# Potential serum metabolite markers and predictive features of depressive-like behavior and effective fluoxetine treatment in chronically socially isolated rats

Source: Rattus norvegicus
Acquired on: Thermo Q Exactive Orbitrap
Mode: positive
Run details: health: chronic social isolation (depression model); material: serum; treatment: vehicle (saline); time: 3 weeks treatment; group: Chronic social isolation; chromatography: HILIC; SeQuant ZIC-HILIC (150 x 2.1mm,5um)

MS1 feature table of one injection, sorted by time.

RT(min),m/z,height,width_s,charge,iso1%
0.11,84.0572,4.0e5,13,-,-
0.17,105.0421,2.9e5,35,-,-
0.34,83.0577,3.5e5,21,-,-
0.40,83.0519,4.8e4,25,-,-
0.46,391.3391,4.7e4,28,-,-
0.46,60.0809,2.5e4,49,-,-
0.58,83.0677,8.8e4,18,-,-
0.58,82.0526,4.0e4,28,-,-
0.58,382.3302,1.9e4,32,-,-
0.70,83.0694,6.2e4,14,-,-
0.88,423.3244,4.3e5,10,-,-
0.93,671.5735,1.1e6,10,1,53
0.93,117.0696,1.0e6,10,-,-
0.93,333.2050,9.8e5,10,-,-
0.93,152.0702,9.6e5,14,-,-
0.93,119.0853,9.1e5,14,-,-
0.93,343.2256,8.4e5,10,-,-
0.93,131.0852,8.0e5,10,-,-
0.93,706.6105,7.3e5,10,1,51
0.93,295.2258,6.7e5,21,-,-
0.93,115.0540,6.7e5,14,-,-
0.93,175.1477,6.3e5,14,-,-
0.93,165.0906,5.7e5,14,-,-
0.93,129.0695,5.6e5,17,-,-
0.93,687.5681,5.5e5,14,-,-
0.93,872.7663,5.3e5,17,1,54
0.93,149.0957,5.2e5,10,-,-
0.93,128.0617,5.0e5,10,-,-
0.93,135.1165,4.9e5,10,-,-
0.93,105.0697,4.7e5,10,-,-
0.93,133.1009,4.7e5,10,-,-
0.93,153.1270,4.2e5,10,-,-
0.93,151.1114,4.1e5,10,-,-
0.93,147.0801,4.1e5,17,-,-
0.93,383.3297,4.0e5,14,-,-
0.93,121.1009,3.9e5,14,-,-
0.93,141.0695,3.3e5,24,-,-
0.93,205.1218,3.2e5,17,-,-
0.93,132.0805,3.1e5,28,-,-
0.93,219.1374,2.8e5,17,-,-
0.93,219.1737,2.7e5,10,-,-
0.93,195.1012,2.6e5,21,-,-
0.93,109.1010,2.6e5,14,-,-
0.93,349.1998,2.5e5,10,-,-
0.93,123.1165,2.5e5,17,-,-
0.93,846.7502,2.5e5,17,-,-
0.93,177.0906,2.4e5,10,-,-
0.93,133.0645,2.3e5,17,-,-
0.93,896.7670,2.2e5,24,-,-
0.93,137.0958,1.5e5,24,-,-
0.93,163.1113,1.4e5,17,-,-
0.93,870.7516,1.2e5,21,-,-
0.99,171.1488,8.7e5,17,-,-
0.99,386.2524,8.6e5,20,-,-
0.99,169.0855,8.2e5,17,-,-
0.99,351.2154,6.8e5,10,-,-
0.99,235.1685,4.2e5,14,-,-
0.99,123.0802,3.5e5,14,-,-
0.99,848.7659,3.2e5,21,1,57
0.99,351.2519,2.5e5,10,-,-
0.99,139.1114,2.2e5,21,-,-
0.99,251.1846,2.1e5,17,-,-
0.99,614.4823,1.8e5,14,-,-
0.99,200.1641,1.6e5,21,-,-
0.99,83.0491,7.1e4,21,-,-
1.05,60.0445,1.4e6,14,-,-
1.05,104.1067,1.2e6,14,-,-
1.05,84.0572,1.1e6,14,-,-
1.05,300.2009,1.1e6,14,-,-
1.05,114.0911,1.0e6,14,-,-
1.05,83.0629,9.0e5,14,-,-
1.05,83.0625,8.3e5,17,-,-
1.05,132.1016,6.9e5,28,-,-
1.05,344.2273,6.8e5,14,-,-
1.05,179.1174,6.1e5,10,-,-
1.05,874.7813,5.9e5,17,1,63
1.05,627.5329,5.7e5,17,-,-
1.05,102.0659,4.1e5,17,-,-
1.05,83.0636,3.6e5,17,-,-
1.05,86.0961,3.6e5,17,-,-
1.05,84.0441,3.0e5,17,-,-
1.05,82.0479,2.7e5,56,-,-
1.05,83.0648,2.5e5,21,-,-
1.05,898.7819,2.1e5,28,1,69
1.05,67.0416,2.0e5,20,-,-
1.05,170.1171,2.0e5,10,-,-
1.05,101.0707,2.0e5,17,-,-
1.05,125.0958,1.6e5,10,-,-
1.05,83.0534,1.4e5,21,-,-
1.05,128.1066,1.4e5,21,-,-
1.05,284.3302,1.3e5,21,-,-
1.05,599.5016,1.3e5,21,-,-
1.05,194.1171,1.3e5,21,-,-
1.05,180.1015,1.2e5,10,-,-
1.05,83.0401,1.1e5,21,-,-
1.05,115.0751,1.0e5,21,-,-
1.05,166.0859,9.9e4,21,-,-
1.10,210.1483,6.0e5,14,-,-
1.10,208.1326,2.0e5,14,-,-
1.10,461.3974,1.9e5,10,-,-
1.10,195.0566,1.7e5,10,-,-
1.10,144.0804,1.4e5,24,-,-
1.16,177.0461,1.4e6,14,-,-
1.16,225.0484,1.3e6,14,-,-
1.16,223.1686,8.5e5,10,-,-
1.16,179.0431,4.1e5,17,-,-
1.16,142.0774,3.7e5,17,-,-
1.16,204.0569,2.2e5,20,-,-
1.16,169.1331,1.8e5,10,-,-
1.16,153.0654,1.4e5,14,-,-
1.16,137.0706,1.3e5,14,-,-
1.22,386.1350,8.9e5,24,1,20
1.22,318.2052,7.9e5,14,-,-
1.22,301.2150,7.3e5,10,-,-
1.22,123.0549,5.3e5,10,-,-
1.22,319.2254,2.3e5,14,-,-
1.22,280.1533,1.8e5,14,-,-
1.22,216.1012,1.8e5,14,-,-
1.22,150.0909,1.2e5,10,-,-
1.28,158.0960,2.2e5,17,-,-
1.28,151.0861,2.2e5,17,-,-
1.33,155.0697,3.5e5,10,-,-
1.33,333.2046,2.2e5,23,1,19
1.33,228.1586,2.2e5,17,-,-
1.33,410.2520,1.7e5,14,-,-
1.33,357.2045,1.6e5,23,-,-
1.33,203.0696,1.0e5,14,-,-
1.33,108.0804,5.1e4,20,-,-
1.39,214.1430,9.1e5,17,-,-
1.39,166.0857,8.6e5,14,-,-
1.39,207.0378,8.0e5,14,-,-
1.39,163.0303,7.4e5,17,-,-
1.39,142.0773,6.9e5,14,1,13
1.39,179.0252,6.5e5,17,-,-
1.39,200.1274,6.2e5,17,-,-
1.39,141.0694,5.7e5,14,-,-
1.39,270.1687,4.6e5,17,-,-
1.39,208.0418,4.5e5,20,-,-
1.39,128.0616,4.3e5,14,-,-
1.39,238.0621,4.3e5,17,-,-
1.39,244.1533,4.2e5,34,-,-
1.39,341.2096,3.6e5,14,-,-
1.39,120.0804,3.4e5,14,-,-
1.39,161.0704,2.5e5,26,-,-
1.39,241.0757,2.4e5,23,-,-
1.39,181.0409,2.3e5,27,-,-
1.39,168.0802,2.2e5,17,-,-
1.39,195.0565,2.2e5,17,-,-
1.39,181.0223,2.1e5,23,-,-
1.39,221.1275,1.9e5,10,-,-
1.39,193.0413,1.9e5,23,-,-
1.39,60.0185,1.8e5,17,-,-
1.39,254.1740,1.8e5,14,-,-
1.39,308.1842,1.7e5,10,-,-
1.39,154.0857,1.6e5,23,-,-
1.39,228.1222,1.6e5,14,-,-
1.39,169.0642,1.5e5,24,-,-
1.39,224.1272,1.4e5,20,-,-
1.39,202.1431,1.4e5,14,-,-
1.39,235.1684,1.3e5,14,-,-
1.39,222.1121,1.3e5,14,-,-
1.39,242.1376,1.0e5,20,-,-
1.39,267.1703,1.0e5,26,-,-
1.39,151.1112,9.2e4,14,-,-
1.39,286.1636,8.6e4,26,-,-
1.39,155.1174,7.4e4,14,-,-
1.39,442.2414,7.0e4,16,-,-
1.39,372.2163,6.6e4,17,-,-
1.39,402.2468,5.7e4,14,-,-
1.39,356.1243,5.5e4,17,-,-
1.39,121.0644,5.5e4,14,-,-
1.39,143.0851,4.8e4,17,-,-
1.39,191.1060,3.8e4,14,-,-
1.45,151.0961,7.6e5,16,-,-
1.45,184.0963,7.1e5,13,-,-
1.45,140.1066,6.5e5,13,-,-
1.45,239.1384,5.1e5,10,-,-
1.45,168.1226,4.2e5,20,-,-
1.45,134.0961,2.4e5,10,-,-
1.45,563.2631,1.5e5,13,-,-
1.45,158.1171,1.1e5,20,-,-
1.45,251.1844,1.0e5,14,-,-
1.50,146.9799,7.3e5,66,-,-
1.50,297.1433,7.1e5,16,-,-
1.50,351.2151,6.9e5,16,1,17
1.50,226.1429,6.7e5,13,-,-
1.50,132.1015,5.2e5,13,-,-
1.50,237.1225,1.6e5,23,-,-
1.50,302.1949,1.5e5,20,-,-
1.50,375.2151,1.1e5,20,-,-
1.50,84.0660,7.1e4,16,-,-
1.50,369.2255,6.4e4,23,-,-
1.50,256.2989,4.6e4,20,-,-
1.50,136.0212,3.5e4,33,-,-
1.56,174.0544,1.3e6,16,-,-
1.56,172.0962,1.2e6,13,-,-
1.56,344.2265,1.1e6,13,-,-
1.56,281.0579,1.0e6,16,-,-
1.56,186.1119,1.0e6,13,-,-
1.56,201.1015,9.3e5,16,-,-
